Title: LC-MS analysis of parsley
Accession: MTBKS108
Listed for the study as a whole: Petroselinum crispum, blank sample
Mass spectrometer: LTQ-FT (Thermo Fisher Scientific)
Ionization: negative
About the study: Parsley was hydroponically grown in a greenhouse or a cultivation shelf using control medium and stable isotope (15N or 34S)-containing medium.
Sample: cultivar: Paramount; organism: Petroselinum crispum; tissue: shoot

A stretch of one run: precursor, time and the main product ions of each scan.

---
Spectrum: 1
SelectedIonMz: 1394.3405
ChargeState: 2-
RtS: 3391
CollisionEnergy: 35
data:
- [1183.352, 100]

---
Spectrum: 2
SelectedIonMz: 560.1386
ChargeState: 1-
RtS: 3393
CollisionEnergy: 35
data:
- [514.208, 15]
- [515.450, 16]
- [516.224, 100]

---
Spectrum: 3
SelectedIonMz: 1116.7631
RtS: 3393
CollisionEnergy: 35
data:
- [349.277, 4]
- [470.232, 3]
- [513.199, 29]
- [514.231, 32]
- [556.979, 100]
- [557.974, 43]

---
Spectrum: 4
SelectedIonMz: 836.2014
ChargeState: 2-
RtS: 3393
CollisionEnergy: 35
data:
- [527.422, 36]
- [657.243, 100]
- [715.387, 69]

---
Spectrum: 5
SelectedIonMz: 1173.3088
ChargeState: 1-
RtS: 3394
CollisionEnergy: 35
data:
- [529.359, 100]
- [919.332, 17]
- [1016.481, 12]
- [1085.205, 11]
- [1086.890, 24]
- [1155.231, 68]

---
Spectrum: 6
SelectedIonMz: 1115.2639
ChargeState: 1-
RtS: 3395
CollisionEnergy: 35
data:
- [1097.642, 100]

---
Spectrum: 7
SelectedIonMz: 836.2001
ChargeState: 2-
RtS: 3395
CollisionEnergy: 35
data:
- [383.346, 15]
- [605.366, 10]
- [818.224, 14]
- [819.115, 100]

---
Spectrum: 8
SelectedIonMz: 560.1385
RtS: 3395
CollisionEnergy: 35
data:
- [350.238, 2]
- [474.259, 4]
- [514.181, 14]
- [515.460, 15]
- [516.196, 100]

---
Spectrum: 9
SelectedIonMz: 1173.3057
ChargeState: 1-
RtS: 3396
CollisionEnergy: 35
data:
- [363.129, 7]
- [517.344, 45]
- [526.937, 25]
- [529.335, 17]
- [563.606, 13]
- [611.919, 56]
- [615.163, 49]
- [713.533, 8]
- [778.216, 20]
- [779.198, 17]
- [965.135, 7]
- [1011.114, 5]
- [1042.895, 15]
- [1081.356, 26]
- [1084.948, 100]
- [1086.890, 81]
- [1127.836, 11]
- [1128.960, 83]

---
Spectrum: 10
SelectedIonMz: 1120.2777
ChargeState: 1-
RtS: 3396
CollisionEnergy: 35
data:
- [486.240, 48]
- [565.557, 100]
- [626.646, 35]
- [793.152, 36]
- [953.492, 45]
- [1057.574, 46]
- [1073.673, 62]
- [1098.118, 31]

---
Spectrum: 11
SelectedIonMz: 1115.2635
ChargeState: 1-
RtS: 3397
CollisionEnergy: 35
data:
- [1085.417, 100]

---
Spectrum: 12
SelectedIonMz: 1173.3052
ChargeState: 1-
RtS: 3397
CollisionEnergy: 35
data:
- [529.031, 12]
- [529.970, 22]
- [615.378, 23]
- [616.349, 20]
- [736.161, 11]
- [997.197, 17]
- [1041.801, 10]
- [1044.019, 34]
- [1086.121, 66]
- [1088.356, 82]
- [1128.548, 27]
- [1130.007, 100]
- [1157.020, 25]

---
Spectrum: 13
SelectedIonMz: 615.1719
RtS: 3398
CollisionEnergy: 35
data:
- [307.229, 30]
- [325.204, 5]
- [349.043, 14]
- [389.231, 5]
- [425.250, 7]
- [427.286, 41]
- [451.104, 20]
- [469.137, 100]
- [471.145, 90]
- [471.813, 2]
- [509.300, 13]
- [513.113, 26]
- [553.147, 13]
- [571.282, 3]

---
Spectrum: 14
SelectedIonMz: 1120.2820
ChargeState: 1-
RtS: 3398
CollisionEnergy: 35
data:
- [588.449, 52]
- [810.830, 100]
- [847.808, 80]
- [1076.115, 56]

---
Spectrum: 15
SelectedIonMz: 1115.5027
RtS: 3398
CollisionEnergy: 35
data:
- [1027.554, 37]
- [1095.966, 100]

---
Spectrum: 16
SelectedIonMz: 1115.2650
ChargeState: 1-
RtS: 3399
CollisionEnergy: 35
data:
- [451.532, 66]
- [986.383, 100]
- [1027.563, 88]
- [1071.250, 62]

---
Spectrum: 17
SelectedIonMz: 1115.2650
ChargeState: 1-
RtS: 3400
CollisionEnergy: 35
data:
- [483.477, 91]
- [685.138, 53]
- [982.541, 77]
- [1027.535, 84]
- [1072.136, 84]
- [1084.363, 100]

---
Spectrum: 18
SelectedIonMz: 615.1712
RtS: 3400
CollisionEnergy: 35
data:
- [307.165, 11]
- [325.048, 12]
- [348.920, 7]
- [369.276, 10]
- [389.301, 3]
- [407.040, 3]
- [425.229, 12]
- [427.328, 41]
- [451.152, 16]
- [469.238, 100]
- [471.266, 83]
- [509.409, 17]
- [513.199, 13]
- [527.341, 5]
- [529.715, 8]
- [552.957, 3]
- [554.916, 7]
- [571.238, 6]

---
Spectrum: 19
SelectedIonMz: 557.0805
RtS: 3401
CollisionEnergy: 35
data:
- [349.196, 2]
- [471.313, 3]
- [513.164, 100]

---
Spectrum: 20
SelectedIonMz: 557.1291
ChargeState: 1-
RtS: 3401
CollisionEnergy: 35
data:
- [471.209, 3]
- [513.188, 100]

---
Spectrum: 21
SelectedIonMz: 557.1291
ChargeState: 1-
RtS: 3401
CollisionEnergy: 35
data:
- [472.231, 4]
- [513.438, 19]
- [514.198, 100]

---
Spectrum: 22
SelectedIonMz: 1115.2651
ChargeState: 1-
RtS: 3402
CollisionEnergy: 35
data:
- [325.086, 55]
- [495.279, 10]
- [557.302, 15]
- [918.561, 100]
- [965.928, 27]
- [1027.898, 57]
- [1028.590, 16]
- [1072.284, 13]
- [1098.656, 28]

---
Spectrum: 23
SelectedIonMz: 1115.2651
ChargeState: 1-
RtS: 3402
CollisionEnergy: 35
data:
- [466.466, 60]
- [563.310, 67]
- [573.263, 44]
- [829.627, 97]
- [870.220, 52]
- [941.540, 77]
- [1029.472, 87]
- [1072.334, 18]
- [1073.528, 100]

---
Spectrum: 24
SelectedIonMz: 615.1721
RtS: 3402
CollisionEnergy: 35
data:
- [307.184, 19]
- [325.151, 8]
- [349.195, 8]
- [389.262, 4]
- [425.149, 14]
- [427.350, 47]
- [451.278, 15]
- [469.211, 100]
- [471.155, 78]
- [509.304, 15]
- [513.140, 25]
- [553.185, 18]
- [571.388, 3]

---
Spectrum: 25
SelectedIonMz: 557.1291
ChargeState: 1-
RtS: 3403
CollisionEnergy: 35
data:
- [471.245, 3]
- [513.203, 100]

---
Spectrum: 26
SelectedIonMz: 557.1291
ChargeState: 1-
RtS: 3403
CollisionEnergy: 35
data:
- [472.268, 3]
- [513.419, 18]
- [514.219, 100]

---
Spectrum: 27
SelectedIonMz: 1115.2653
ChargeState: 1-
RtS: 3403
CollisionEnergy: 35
data:
- [599.465, 24]
- [762.214, 30]
- [877.842, 23]
- [1027.179, 57]
- [1028.349, 100]
- [1098.196, 17]

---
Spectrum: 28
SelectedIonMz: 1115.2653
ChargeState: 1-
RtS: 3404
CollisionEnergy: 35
data:
- [559.188, 17]
- [653.411, 25]
- [694.448, 9]
- [773.718, 47]
- [910.750, 18]
- [973.471, 32]
- [1029.251, 56]
- [1072.449, 100]
- [1073.208, 49]
- [1081.806, 93]
- [1087.116, 37]
- [1098.654, 22]

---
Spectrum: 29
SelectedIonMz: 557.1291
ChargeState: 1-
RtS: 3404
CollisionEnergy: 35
data:
- [473.232, 3]
- [513.375, 10]
- [514.453, 22]
- [515.202, 100]

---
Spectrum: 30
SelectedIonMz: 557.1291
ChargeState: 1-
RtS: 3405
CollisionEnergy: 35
data:
- [471.260, 3]
- [513.159, 100]

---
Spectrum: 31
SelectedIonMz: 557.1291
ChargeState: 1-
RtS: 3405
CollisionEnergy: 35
data:
- [472.209, 3]
- [513.434, 21]
- [514.198, 100]

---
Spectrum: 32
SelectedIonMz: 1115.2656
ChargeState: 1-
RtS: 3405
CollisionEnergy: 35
data:
- [628.096, 22]
- [683.612, 42]
- [721.414, 14]
- [789.095, 22]
- [834.136, 23]
- [836.827, 32]
- [846.666, 24]
- [906.553, 10]
- [979.609, 18]
- [1017.077, 50]
- [1027.578, 34]
- [1029.250, 100]
- [1030.020, 24]
- [1054.539, 50]
- [1072.216, 29]
- [1073.010, 15]
- [1073.623, 30]
- [1079.497, 43]

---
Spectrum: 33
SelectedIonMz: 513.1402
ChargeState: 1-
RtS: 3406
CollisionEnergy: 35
data:
- [163.071, 40]
- [186.966, 2]
- [325.226, 4]
- [349.120, 100]
- [469.307, 37]

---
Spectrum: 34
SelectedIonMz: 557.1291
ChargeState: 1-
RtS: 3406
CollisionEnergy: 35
data:
- [473.414, 2]
- [513.153, 8]
- [514.434, 19]
- [515.197, 100]

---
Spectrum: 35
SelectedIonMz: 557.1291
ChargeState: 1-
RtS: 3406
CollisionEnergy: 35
data:
- [473.278, 4]
- [513.214, 9]
- [514.390, 27]
- [515.199, 100]

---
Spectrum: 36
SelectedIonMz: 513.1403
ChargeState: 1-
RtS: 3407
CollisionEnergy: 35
data:
- [163.031, 45]
- [325.207, 5]
- [349.108, 100]
- [367.164, 2]
- [469.242, 30]

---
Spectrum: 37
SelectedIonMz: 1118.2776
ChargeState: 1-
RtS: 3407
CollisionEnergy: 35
data:
- [563.513, 85]
- [612.420, 14]
- [644.446, 19]
- [755.811, 100]
- [846.017, 50]
- [898.494, 13]
- [925.210, 38]
- [941.704, 90]
- [986.554, 12]
- [994.360, 41]
- [1030.271, 95]
- [1032.039, 32]
- [1073.286, 86]
- [1074.175, 38]

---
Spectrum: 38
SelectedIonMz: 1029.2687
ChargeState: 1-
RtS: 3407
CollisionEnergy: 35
data:
- [635.601, 37]
- [921.093, 100]

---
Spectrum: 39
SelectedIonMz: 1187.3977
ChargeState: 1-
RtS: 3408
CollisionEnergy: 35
data:
- [580.458, 71]
- [629.727, 41]
- [843.400, 15]
- [1038.042, 31]
- [1099.244, 86]
- [1125.409, 82]
- [1127.519, 100]
- [1142.547, 11]
- [1143.441, 46]

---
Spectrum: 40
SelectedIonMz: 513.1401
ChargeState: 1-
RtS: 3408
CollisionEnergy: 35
data:
- [162.981, 41]
- [325.173, 7]
- [349.190, 100]
- [469.266, 31]

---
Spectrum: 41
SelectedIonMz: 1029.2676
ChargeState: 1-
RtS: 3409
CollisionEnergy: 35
data:
- [306.013, 14]
- [469.306, 16]
- [699.497, 24]
- [730.641, 55]
- [824.532, 64]
- [834.924, 39]
- [864.537, 100]
- [943.136, 16]
- [985.599, 6]

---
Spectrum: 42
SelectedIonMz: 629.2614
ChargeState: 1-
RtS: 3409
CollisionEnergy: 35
data:
- [585.391, 100]

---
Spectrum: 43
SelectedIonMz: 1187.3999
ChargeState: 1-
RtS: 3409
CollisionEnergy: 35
data:
- [589.199, 19]
- [597.056, 26]
- [750.354, 35]
- [972.460, 100]
- [993.304, 66]
- [1058.628, 97]
- [1169.343, 30]

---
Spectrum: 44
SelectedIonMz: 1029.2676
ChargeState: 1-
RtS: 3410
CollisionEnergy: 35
data:
- [460.511, 27]
- [562.222, 15]
- [844.706, 4]
- [853.685, 13]
- [901.486, 32]
- [944.133, 7]
- [968.594, 5]
- [985.953, 100]
- [998.344, 13]
- [1001.305, 16]

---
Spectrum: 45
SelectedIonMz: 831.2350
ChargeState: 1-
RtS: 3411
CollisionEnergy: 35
data:
- [787.264, 100]

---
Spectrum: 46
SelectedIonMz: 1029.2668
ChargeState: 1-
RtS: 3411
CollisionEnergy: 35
data:
- [426.743, 13]
- [429.235, 8]
- [553.805, 12]
- [865.202, 100]
- [903.257, 10]
- [985.577, 11]
- [1011.311, 13]

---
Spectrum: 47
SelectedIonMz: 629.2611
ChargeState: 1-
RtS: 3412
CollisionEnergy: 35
data:
- [585.315, 100]

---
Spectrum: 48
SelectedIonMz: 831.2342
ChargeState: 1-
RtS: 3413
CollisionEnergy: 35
data:
- [786.697, 8]
- [787.314, 100]

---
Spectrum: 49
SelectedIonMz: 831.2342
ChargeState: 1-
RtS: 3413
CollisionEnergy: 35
data:
- [787.286, 100]
- [788.216, 8]

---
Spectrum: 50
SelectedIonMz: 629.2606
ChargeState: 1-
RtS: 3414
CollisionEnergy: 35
data:
- [567.299, 3]
- [569.145, 2]
- [585.326, 100]
- [611.370, 3]

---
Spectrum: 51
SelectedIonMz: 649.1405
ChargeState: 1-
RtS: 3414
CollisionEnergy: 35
data:
- [271.111, 16]
- [313.203, 15]
- [320.962, 28]
- [401.222, 19]
- [545.891, 54]
- [547.261, 59]
- [553.435, 18]
- [562.610, 53]
- [563.222, 23]
- [587.365, 18]
- [589.183, 36]
- [599.459, 34]
- [603.263, 71]
- [605.197, 100]
- [613.643, 16]
- [617.323, 34]
- [630.230, 49]
- [631.276, 58]

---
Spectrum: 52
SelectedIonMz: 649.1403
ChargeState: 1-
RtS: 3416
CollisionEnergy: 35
data:
- [321.308, 10]
- [355.171, 11]
- [412.209, 11]
- [417.166, 26]
- [473.513, 14]
- [517.366, 11]
- [519.374, 9]
- [547.290, 22]
- [562.637, 20]
- [563.494, 10]
- [587.234, 13]
- [588.673, 12]
- [589.322, 16]
- [604.756, 27]
- [605.395, 100]
- [613.606, 23]
- [619.061, 14]
- [631.255, 31]

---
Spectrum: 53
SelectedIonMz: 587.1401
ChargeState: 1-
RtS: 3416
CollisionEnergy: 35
data:
- [268.034, 10]
- [269.062, 100]
- [279.091, 4]
- [283.109, 12]
- [323.202, 3]
- [365.033, 4]
- [383.185, 3]
- [463.191, 10]
- [473.307, 4]
- [487.353, 7]
- [495.317, 3]
- [527.245, 18]
- [541.334, 15]
- [542.489, 4]
- [543.184, 7]
- [545.159, 72]
- [546.301, 5]
- [569.370, 8]

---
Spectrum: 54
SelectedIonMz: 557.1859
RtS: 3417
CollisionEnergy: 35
data:
- [471.237, 3]
- [513.165, 100]

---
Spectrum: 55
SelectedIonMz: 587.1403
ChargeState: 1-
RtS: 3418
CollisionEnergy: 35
data:
- [267.895, 7]
- [269.059, 100]
- [273.107, 2]
- [283.122, 12]
- [365.187, 3]
- [367.295, 3]
- [377.137, 3]
- [425.277, 3]
- [455.297, 3]
- [463.307, 8]
- [473.386, 3]
- [487.287, 17]
- [527.382, 19]
- [541.169, 10]
- [543.203, 2]
- [545.217, 62]
- [546.218, 3]
- [569.177, 4]

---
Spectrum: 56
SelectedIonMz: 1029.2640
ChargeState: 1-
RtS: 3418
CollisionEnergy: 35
data:
- [477.818, 33]
- [599.503, 25]
- [634.547, 11]
- [635.689, 16]
- [704.093, 10]
- [716.153, 22]
- [777.330, 23]
- [811.310, 7]
- [819.408, 7]
- [825.142, 6]
- [930.181, 9]
- [941.621, 26]
- [968.477, 18]
- [978.663, 45]
- [985.399, 44]
- [986.094, 100]
- [994.646, 31]
- [1012.671, 9]

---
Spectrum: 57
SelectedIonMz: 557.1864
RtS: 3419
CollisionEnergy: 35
data:
- [349.226, 3]
- [471.301, 4]
- [513.139, 100]

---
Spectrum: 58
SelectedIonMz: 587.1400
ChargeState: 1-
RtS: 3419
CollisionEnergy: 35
data:
- [268.084, 8]
- [269.135, 100]
- [270.116, 2]
- [283.126, 7]
- [309.183, 3]
- [323.251, 3]
- [335.051, 4]
- [425.123, 3]
- [463.369, 5]
- [473.325, 5]
- [487.253, 14]
- [527.270, 14]
- [541.293, 9]
- [543.167, 4]
- [545.201, 75]
- [546.314, 3]
- [569.256, 5]

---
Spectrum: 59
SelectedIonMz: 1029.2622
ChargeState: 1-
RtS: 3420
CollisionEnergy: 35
data:
- [537.791, 23]
- [545.478, 15]
- [630.584, 17]
- [648.355, 69]
- [655.455, 9]
- [703.628, 16]
- [719.651, 11]
- [759.833, 56]
- [786.065, 39]
- [826.653, 20]
- [870.740, 14]
- [884.443, 13]
- [885.068, 13]
- [985.381, 7]
- [986.395, 100]
- [997.617, 22]
- [1011.573, 11]
- [1012.523, 11]

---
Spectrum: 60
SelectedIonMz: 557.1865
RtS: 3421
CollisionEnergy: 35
data:
- [471.288, 4]
- [513.169, 100]

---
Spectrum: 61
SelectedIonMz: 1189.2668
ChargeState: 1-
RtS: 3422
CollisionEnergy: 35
data:
- [471.273, 5]
- [482.495, 4]
- [524.009, 3]
- [581.148, 2]
- [630.407, 2]
- [1112.672, 4]
- [1145.101, 100]

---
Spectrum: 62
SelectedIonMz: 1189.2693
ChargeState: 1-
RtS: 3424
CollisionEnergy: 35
data:
- [395.385, 3]
- [471.359, 3]
- [561.394, 4]
- [839.265, 2]
- [1067.393, 3]
- [1100.699, 2]
- [1144.583, 17]
- [1145.292, 100]
- [1171.240, 4]

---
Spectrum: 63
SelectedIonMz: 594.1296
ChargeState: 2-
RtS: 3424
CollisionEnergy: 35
data:
- [284.049, 19]
- [285.058, 14]
- [299.105, 100]
- [300.040, 52]
- [341.169, 11]
- [431.231, 11]
- [439.528, 15]
- [447.262, 13]
- [448.377, 14]
- [474.407, 11]
- [531.393, 12]
- [532.937, 24]
- [547.302, 27]
- [549.527, 12]
- [556.803, 14]
- [575.303, 46]
- [576.384, 22]
- [585.442, 26]

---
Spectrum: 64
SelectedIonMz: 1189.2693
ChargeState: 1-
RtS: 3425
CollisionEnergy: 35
data:
- [981.125, 3]
- [1103.095, 2]
- [1145.209, 100]
- [1146.210, 16]

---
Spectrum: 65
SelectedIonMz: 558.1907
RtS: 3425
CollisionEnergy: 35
data:
- [472.289, 3]
- [514.144, 100]

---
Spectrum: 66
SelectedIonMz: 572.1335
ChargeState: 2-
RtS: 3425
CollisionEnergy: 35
data:
- [269.117, 3]
- [427.239, 4]
- [471.237, 39]
- [472.242, 5]
- [473.316, 3]
- [495.312, 6]
- [513.313, 3]
- [539.043, 23]
- [540.127, 4]
- [551.185, 8]
- [587.399, 13]
- [605.242, 100]
- [606.354, 10]
- [629.271, 6]
- [631.109, 5]
- [673.208, 25]
- [674.244, 5]
- [981.043, 4]

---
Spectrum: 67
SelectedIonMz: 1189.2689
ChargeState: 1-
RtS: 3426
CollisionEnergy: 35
data:
- [471.028, 2]
- [539.192, 2]
- [673.222, 2]
- [937.375, 3]
- [1144.466, 8]
- [1145.238, 100]
- [1170.518, 2]

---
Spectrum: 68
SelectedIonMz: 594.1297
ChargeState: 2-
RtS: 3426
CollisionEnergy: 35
data:
- [234.935, 6]
- [255.065, 8]
- [284.076, 18]
- [285.057, 21]
- [299.189, 100]
- [300.150, 49]
- [337.125, 6]
- [343.241, 5]
- [389.628, 8]
- [413.046, 7]
- [457.278, 27]
- [460.855, 8]
- [471.316, 13]
- [488.156, 8]
- [511.344, 5]
- [549.438, 5]
- [550.618, 9]
- [576.509, 34]

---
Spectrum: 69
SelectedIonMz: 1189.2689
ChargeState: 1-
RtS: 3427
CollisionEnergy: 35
data:
- [1145.196, 100]
- [1146.256, 12]

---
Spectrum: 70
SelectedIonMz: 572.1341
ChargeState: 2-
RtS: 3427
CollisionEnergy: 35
data:
- [269.150, 5]
- [365.201, 3]
- [427.256, 4]
- [471.188, 44]
- [472.158, 10]
- [495.246, 3]
- [527.602, 3]
- [539.148, 20]
- [551.328, 4]
- [587.168, 13]
- [588.217, 6]
- [605.266, 100]
- [606.325, 19]
- [629.261, 9]
- [631.227, 5]
- [673.167, 20]
- [674.295, 10]
- [980.867, 3]

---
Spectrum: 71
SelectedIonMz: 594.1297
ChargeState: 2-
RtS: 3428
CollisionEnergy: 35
data:
- [181.043, 22]
- [300.166, 100]
- [301.067, 15]
- [387.417, 10]
- [393.621, 12]
- [422.493, 11]
- [433.009, 18]
- [457.460, 23]
- [491.556, 14]
- [502.635, 10]
- [522.371, 15]
- [532.613, 23]
- [550.329, 19]
- [556.419, 13]
- [561.326, 27]
- [572.271, 43]
- [576.003, 22]
- [576.781, 11]

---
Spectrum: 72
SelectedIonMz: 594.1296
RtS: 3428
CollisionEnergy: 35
data:
- [256.236, 11]
- [284.044, 19]
- [285.246, 16]
- [299.158, 100]
- [300.149, 50]
- [341.225, 20]
- [447.373, 9]
- [473.564, 13]
- [513.497, 9]
- [537.379, 13]
- [547.570, 11]
- [549.021, 14]
- [550.406, 9]
- [551.177, 13]
- [567.630, 14]
- [575.124, 21]
- [576.279, 24]
- [578.714, 10]

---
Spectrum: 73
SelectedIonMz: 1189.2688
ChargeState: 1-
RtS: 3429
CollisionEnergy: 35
data:
- [1145.189, 100]
- [1146.273, 9]

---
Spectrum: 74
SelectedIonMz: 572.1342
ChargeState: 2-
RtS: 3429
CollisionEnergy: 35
data:
- [186.916, 3]
- [269.170, 4]
- [427.187, 3]
- [471.182, 50]
- [472.340, 12]
- [473.262, 3]
- [495.298, 5]
- [539.093, 28]
- [540.284, 3]
- [551.269, 5]
- [587.211, 16]
- [588.312, 3]
- [605.235, 100]
- [606.300, 22]
- [629.204, 9]
- [631.248, 6]
- [673.177, 20]
- [674.052, 5]
